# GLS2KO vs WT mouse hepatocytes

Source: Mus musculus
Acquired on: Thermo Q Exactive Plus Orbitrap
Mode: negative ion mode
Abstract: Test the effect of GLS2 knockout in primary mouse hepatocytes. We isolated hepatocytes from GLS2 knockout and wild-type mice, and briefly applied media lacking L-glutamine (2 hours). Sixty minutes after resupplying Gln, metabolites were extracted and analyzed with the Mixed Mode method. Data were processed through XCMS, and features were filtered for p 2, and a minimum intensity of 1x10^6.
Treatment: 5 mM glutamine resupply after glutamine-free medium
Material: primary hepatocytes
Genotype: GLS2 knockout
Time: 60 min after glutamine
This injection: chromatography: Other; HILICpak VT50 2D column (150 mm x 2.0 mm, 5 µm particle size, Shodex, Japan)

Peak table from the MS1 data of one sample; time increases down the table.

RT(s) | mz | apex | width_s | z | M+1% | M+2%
1210 | 367.0620 | 1.2e5 | 15 | 1 | 11 | 12
1210 | 158.0472 | 3.1e4 | 21 | - | - | -
1211 | 172.0362 | 1.3e5 | 12 | 2 | 12 | -
1211 | 346.0834 | 4.3e4 | 14 | - | - | -
1211 | 347.0758 | 3.7e4 | 16 | - | - | -
1212 | 72.9931 | 8.5e4 | 4 | - | - | -
1212 | 126.8584 | 6.4e4 | 9 | - | - | -
1212 | 75.0751 | 3.2e4 | 9 | - | - | -
1213 | 127.6016 | 7.6e4 | 11 | - | - | -
1213 | 126.9252 | 6.3e4 | 3 | - | - | -
1213 | 126.8833 | 3.2e4 | 6 | - | - | -
1216 | 126.8751 | 3.4e4 | 6 | - | - | -
1217 | 333.0595 | 1.4e5 | 18 | 1 | 10 | -
1219 | 72.9931 | 9.8e4 | 5 | - | - | -
1219 | 126.5563 | 4.6e4 | 11 | - | - | -
1219 | 277.2696 | 4.4e4 | 10 | - | - | -
1220 | 126.8583 | 7.7e4 | 11 | - | - | -
1220 | 127.2545 | 4.0e4 | 6 | - | - | -
1220 | 157.0519 | 3.0e4 | 9 | - | - | -
1221 | 68.0141 | 1.6e5 | 13 | - | - | -
1221 | 98.0248 | 1.1e5 | 71 | - | - | -
1221 | 98.8484 | 5.4e4 | 12 | - | - | -
1221 | 74.9423 | 4.6e4 | 5 | - | - | -
1221 | 276.3285 | 4.5e4 | 14 | - | - | -
1221 | 172.9105 | 3.1e4 | 24 | - | - | -
1222 | 84.9242 | 3.4e4 | 7 | - | - | -
1222 | 75.0750 | 3.4e4 | 10 | - | - | -
1223 | 126.9512 | 5.5e4 | 13 | - | - | -
1224 | 126.9250 | 7.2e4 | 9 | - | - | -
1224 | 126.8844 | 7.2e4 | 8 | - | - | -
1225 | 72.9931 | 8.6e4 | 8 | - | - | -
1225 | 126.9348 | 3.0e4 | 11 | - | - | -
1225 | 126.7600 | 9.4e4 | 7 | - | - | -
1225 | 127.2551 | 4.1e4 | 5 | - | - | -
1226 | 273.0525 | 4.2e4 | 14 | - | - | -
1227 | 251.0706 | 2.3e5 | 13 | - | - | -
1227 | 126.2131 | 8.0e4 | 9 | - | - | -
1228 | 126.8585 | 5.1e4 | 5 | - | - | -
1230 | 276.3280 | 3.1e4 | 7 | - | - | -
1231 | 157.0520 | 3.5e4 | 6 | - | - | -
